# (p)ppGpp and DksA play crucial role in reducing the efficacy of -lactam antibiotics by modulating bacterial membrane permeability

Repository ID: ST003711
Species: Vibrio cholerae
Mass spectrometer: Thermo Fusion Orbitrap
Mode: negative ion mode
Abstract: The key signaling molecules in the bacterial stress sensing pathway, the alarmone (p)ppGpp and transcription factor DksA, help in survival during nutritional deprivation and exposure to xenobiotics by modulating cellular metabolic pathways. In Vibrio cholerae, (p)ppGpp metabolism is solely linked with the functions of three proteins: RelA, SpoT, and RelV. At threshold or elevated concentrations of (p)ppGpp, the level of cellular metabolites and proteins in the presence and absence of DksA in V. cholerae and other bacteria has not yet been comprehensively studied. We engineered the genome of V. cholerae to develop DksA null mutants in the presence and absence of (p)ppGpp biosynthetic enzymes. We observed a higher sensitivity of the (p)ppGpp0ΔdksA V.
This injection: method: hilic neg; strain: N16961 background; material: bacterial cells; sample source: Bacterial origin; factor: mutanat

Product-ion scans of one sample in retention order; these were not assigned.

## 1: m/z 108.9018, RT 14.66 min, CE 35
major | 55.1975 71.7887 81.1731 97.8495 105.4357

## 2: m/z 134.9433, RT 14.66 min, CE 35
major | 59.0134 77.9765 103.9983

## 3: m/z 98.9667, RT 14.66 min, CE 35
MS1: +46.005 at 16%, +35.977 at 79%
major | 59.0133 60.9928
minor | 85.9152

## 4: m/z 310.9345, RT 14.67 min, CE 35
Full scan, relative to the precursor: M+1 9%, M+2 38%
major | 59.0133 63.0271 71.0380 183.0117 286.8559

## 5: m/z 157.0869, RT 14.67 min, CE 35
major | 59.0135

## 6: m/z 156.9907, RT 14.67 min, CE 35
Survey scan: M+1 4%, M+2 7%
major | 59.0135

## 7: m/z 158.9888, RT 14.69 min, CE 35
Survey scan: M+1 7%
major | 59.0135
minor | 60.0168 61.0176

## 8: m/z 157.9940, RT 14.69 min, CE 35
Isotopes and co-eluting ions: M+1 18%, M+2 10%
major | 59.0135 60.0168
minor | 135.9785

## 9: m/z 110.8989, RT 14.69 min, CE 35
major | 51.0040 55.3923 66.2906 69.2479 97.5789

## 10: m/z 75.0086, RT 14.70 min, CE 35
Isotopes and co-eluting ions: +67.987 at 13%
major | 73.6070 73.6147 75.0082

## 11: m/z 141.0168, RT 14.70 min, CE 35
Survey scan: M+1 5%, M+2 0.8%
major | 59.0135

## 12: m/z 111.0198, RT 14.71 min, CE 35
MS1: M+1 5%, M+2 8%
major | 51.3783 61.1350 70.8957 103.9217 111.0194

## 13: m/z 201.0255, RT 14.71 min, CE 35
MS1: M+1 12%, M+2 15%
major | 59.0135
minor | 51.9532 183.0169 189.1123

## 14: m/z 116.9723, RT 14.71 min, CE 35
major | 59.0133 75.0082 76.0559 77.0487

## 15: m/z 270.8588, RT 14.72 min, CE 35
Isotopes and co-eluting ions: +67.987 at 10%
major | 59.0134 67.0787 88.0672 187.2395 188.9066

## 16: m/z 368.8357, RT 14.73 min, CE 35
major | 59.0135 62.9234 67.0686 132.9459 150.0899 179.9893 194.8712 232.1932 243.8416 364.3919

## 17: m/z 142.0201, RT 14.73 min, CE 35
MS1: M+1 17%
major | 59.0135
minor | 60.0166 79.1011 90.0450 95.0796

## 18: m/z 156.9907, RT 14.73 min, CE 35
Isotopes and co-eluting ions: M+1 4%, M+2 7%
major | 59.0135

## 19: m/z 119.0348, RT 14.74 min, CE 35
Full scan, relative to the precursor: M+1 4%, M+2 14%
major | 59.0135

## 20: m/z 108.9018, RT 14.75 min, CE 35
major | 61.6406 83.3499 98.2088

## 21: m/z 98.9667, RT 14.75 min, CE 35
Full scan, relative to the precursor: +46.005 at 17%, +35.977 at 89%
major | 59.0134 60.9926 85.2427
minor | 50.8560 52.7674 76.5426

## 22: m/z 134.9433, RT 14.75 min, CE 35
major | 59.0134 92.0248 126.0206

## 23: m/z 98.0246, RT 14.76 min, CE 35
major | 51.9370 54.9907 69.0093 72.9301 86.8815 91.9765

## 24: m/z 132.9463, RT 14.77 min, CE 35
major | 59.0135
minor | 50.1763 54.3457 57.6545 72.6779 91.2545 101.4260 104.8322 105.2245 114.1318

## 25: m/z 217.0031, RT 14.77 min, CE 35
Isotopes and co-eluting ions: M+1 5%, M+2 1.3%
major | 59.0135
minor | 107.0078 139.9064 174.9920 217.0025

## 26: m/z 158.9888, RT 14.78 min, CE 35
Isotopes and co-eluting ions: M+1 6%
major | 59.0135
minor | 60.0167 61.0176 119.1495

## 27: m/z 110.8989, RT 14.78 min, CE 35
major | 50.8663 53.3947 61.1724 72.8906 93.1491 93.7260

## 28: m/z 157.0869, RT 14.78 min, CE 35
major | 59.0135

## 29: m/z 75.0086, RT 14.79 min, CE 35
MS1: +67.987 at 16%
major | 53.1203 60.6030 64.9202 75.0083

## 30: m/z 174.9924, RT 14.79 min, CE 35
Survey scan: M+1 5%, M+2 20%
major | 59.0135
minor | 75.9059 85.9582 88.0174
